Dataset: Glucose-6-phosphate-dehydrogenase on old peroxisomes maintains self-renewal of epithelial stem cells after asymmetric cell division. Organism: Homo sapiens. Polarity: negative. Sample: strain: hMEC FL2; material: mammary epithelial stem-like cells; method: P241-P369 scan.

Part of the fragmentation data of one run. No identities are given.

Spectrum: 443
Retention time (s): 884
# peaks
751.3000  58
768.5000  58
778.7000  58
782.5000  58
787.8000  62
793.4000  58
850.5000  58
861.6000  100
871.6000  58
882.4000  58
889.1000  60
916.9000  58
929.2000  58
944.3000  60

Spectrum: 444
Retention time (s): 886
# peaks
765.3000  58
773.1000  58
791.7000  58
795.6000  58
823.9000  58
852.3000  58
862.5000  58
863.3000  100
870.6000  84
874.9000  58
882.6000  58
887.6000  67
924.0000  58
934.9000  58

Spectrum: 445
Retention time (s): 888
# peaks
753.8000  71
755.3000  68
757.8000  68
761.6000  68
772.4000  68
780.2000  68
782.6000  68
799.3000  100
819.8000  68
826.1000  73
828.2000  68
842.3000  68
889.9000  78
927.3000  68

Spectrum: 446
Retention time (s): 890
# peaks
752.1000  60
769.3000  60
781.6000  60
802.0000  60
803.5000  63
805.8000  60
813.3000  76
816.7000  60
854.0000  60
857.8000  61
859.7000  100
878.2000  60
885.2000  60
949.1000  60

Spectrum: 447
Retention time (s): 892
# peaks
764.4000  73
775.7000  86
797.6000  68
820.0000  68
834.1000  68
837.9000  69
841.8000  68
844.1000  100
860.4000  68
896.2000  68
906.4000  68
910.2000  68
921.1000  68
928.8000  68

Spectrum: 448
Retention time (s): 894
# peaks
754.0000  79
763.0000  70
787.7000  96
799.6000  70
803.1000  100
806.0000  70
828.4000  70
882.2000  70
888.4000  70
892.4000  70
912.5000  84
917.3000  70
938.4000  70
946.7000  76

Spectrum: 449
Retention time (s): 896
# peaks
753.2000  79
754.0000  90
763.1000  62
775.4000  62
818.9000  62
831.6000  100
852.2000  62
858.5000  62
880.9000  62
881.6000  62
899.5000  62
919.0000  83
925.1000  62
932.8000  62

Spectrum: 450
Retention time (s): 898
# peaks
753.6000  66
754.3000  66
772.9000  66
787.0000  66
797.1000  66
799.6000  83
852.9000  67
877.0000  100
877.6000  67
890.1000  66
919.7000  87
927.3000  67
933.5000  66
940.5000  66

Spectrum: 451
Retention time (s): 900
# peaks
753.2000  68
769.8000  100
781.4000  58
806.5000  68
821.5000  77
827.9000  64
839.5000  70
843.4000  58
874.1000  60
886.9000  58
905.5000  58
924.1000  58
930.3000  58
931.0000  58

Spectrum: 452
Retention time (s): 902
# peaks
760.2000  100
782.8000  99
792.8000  99
799.0000  100
811.4000  100
815.3000  100
830.0000  100
832.4000  99
846.4000  99
858.8000  100
865.1000  99
873.6000  99
883.7000  100
920.9000  100

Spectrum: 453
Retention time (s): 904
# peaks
753.7000  100
758.4000  76
764.6000  76
773.7000  76
795.6000  76
826.7000  76
839.1000  77
882.5000  76
889.5000  76
915.8000  77
919.7000  76
925.9000  77
944.6000  76
945.3000  76

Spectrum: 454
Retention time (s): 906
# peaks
763.6000  65
780.7000  65
792.4000  65
797.1000  92
797.8000  100
811.0000  65
817.2000  65
835.9000  65
855.1000  65
861.2000  72
871.4000  70
883.3000  74
887.7000  65
937.6000  65

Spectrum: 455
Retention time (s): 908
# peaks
753.9000  100
770.6000  68
797.6000  68
822.5000  68
828.9000  68
832.7000  68
845.0000  68
847.9000  95
851.3000  68
882.1000  69
888.5000  68
895.4000  68
931.9000  68
932.6000  68

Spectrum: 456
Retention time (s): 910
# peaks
753.4000  94
755.3000  100
786.7000  70
804.6000  70
813.0000  70
819.4000  70
863.4000  80
887.4000  70
893.7000  70
903.8000  70
922.5000  70
923.2000  70
927.6000  70
941.1000  71

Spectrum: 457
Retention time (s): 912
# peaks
757.9000  71
798.7000  90
801.9000  89
813.7000  72
838.6000  72
853.3000  71
857.2000  71
874.2000  72
875.8000  72
890.4000  100
913.0000  72
913.7000  72
919.9000  71
937.9000  72

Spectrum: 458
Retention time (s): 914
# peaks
754.7000  72
781.0000  91
797.8000  97
812.3000  95
829.2000  72
843.6000  91
865.4000  79
867.6000  89
879.5000  72
882.7000  87
886.7000  100
887.4000  72
891.2000  73
909.8000  72

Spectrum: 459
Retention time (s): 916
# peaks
770.9000  71
783.2000  71
797.2000  71
798.7000  100
826.0000  71
829.7000  77
832.2000  71
844.5000  71
863.8000  70
877.8000  70
888.0000  71
900.3000  71
907.3000  71
925.2000  71

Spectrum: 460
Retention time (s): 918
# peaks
753.5000  100
755.1000  79
760.7000  78
779.3000  78
799.8000  97
816.5000  78
856.1000  78
878.6000  78
898.7000  79
911.9000  78
913.7000  79
922.0000  78
922.7000  78
940.6000  78

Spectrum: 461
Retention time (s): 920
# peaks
751.8000  68
754.0000  68
769.5000  100
799.3000  69
803.0000  68
821.7000  69
824.1000  69
829.4000  96
831.9000  68
850.5000  68
862.7000  87
894.0000  68
899.5000  68
913.3000  68

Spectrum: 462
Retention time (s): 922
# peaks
750.8000  74
755.2000  100
760.9000  74
775.6000  74
777.2000  74
799.8000  74
830.9000  74
837.1000  74
848.0000  74
862.0000  74
872.2000  74
919.7000  74
926.0000  74
930.6000  74

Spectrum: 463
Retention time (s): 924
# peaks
761.6000  69
767.8000  70
780.9000  74
784.1000  70
819.9000  69
830.1000  69
834.0000  70
846.2000  89
867.7000  78
881.4000  69
887.7000  69
890.1000  72
906.3000  69
929.5000  100

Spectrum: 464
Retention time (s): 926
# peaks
750.4000  63
752.7000  63
753.4000  80
760.4000  63
797.9000  68
810.3000  63
818.6000  63
834.9000  94
841.1000  63
857.5000  100
876.8000  63
924.3000  63
932.0000  63
939.0000  63

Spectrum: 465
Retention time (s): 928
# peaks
774.1000  65
788.1000  65
794.4000  65
848.3000  65
852.9000  100
865.4000  65
868.7000  65
887.4000  65
889.9000  65
893.6000  65
897.2000  75
927.1000  65
929.4000  65
937.2000  65

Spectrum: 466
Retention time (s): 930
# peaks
758.0000  78
769.0000  78
770.5000  78
789.4000  78
797.7000  83
828.2000  100
838.6000  78
844.9000  78
862.0000  78
886.3000  78
909.0000  78
921.5000  78
937.9000  78
940.4000  78

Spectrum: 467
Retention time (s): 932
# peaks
777.8000  85
778.5000  70
781.7000  70
794.1000  70
798.7000  92
804.9000  70
812.8000  70
850.3000  70
854.1000  70
879.1000  70
914.2000  71
918.2000  70
945.6000  70
947.4000  100

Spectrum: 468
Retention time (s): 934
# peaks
753.1000  87
764.7000  60
777.6000  100
778.9000  60
782.7000  60
791.4000  60
797.8000  66
808.1000  78
817.8000  60
828.7000  60
838.9000  60
871.6000  60
874.0000  60
913.7000  60

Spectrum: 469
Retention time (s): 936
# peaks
753.3000  82
756.8000  66
778.2000  87
781.7000  87
797.9000  77
815.3000  66
823.2000  66
839.5000  66
848.1000  66
863.4000  75
895.5000  100
897.9000  66
918.1000  66
948.3000  66

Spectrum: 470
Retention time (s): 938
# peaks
753.6000  76
776.3000  75
782.6000  75
787.9000  92
799.0000  76
805.2000  76
849.6000  100
850.6000  92
857.5000  75
881.8000  76
885.7000  75
942.0000  75
947.2000  98
947.7000  77

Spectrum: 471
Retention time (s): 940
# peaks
753.8000  64
754.5000  52
771.6000  52
833.3000  52
837.2000  52
872.4000  52
875.7000  100
907.5000  52
909.9000  52
916.1000  60
924.0000  52
925.3000  61
926.2000  52
942.7000  52

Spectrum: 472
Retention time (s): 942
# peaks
751.3000  98
753.3000  76
755.8000  76
772.0000  76
782.9000  77
788.5000  76
790.9000  77
797.5000  100
800.9000  76
805.6000  76
853.2000  77
877.4000  76
924.9000  76
946.0000  76
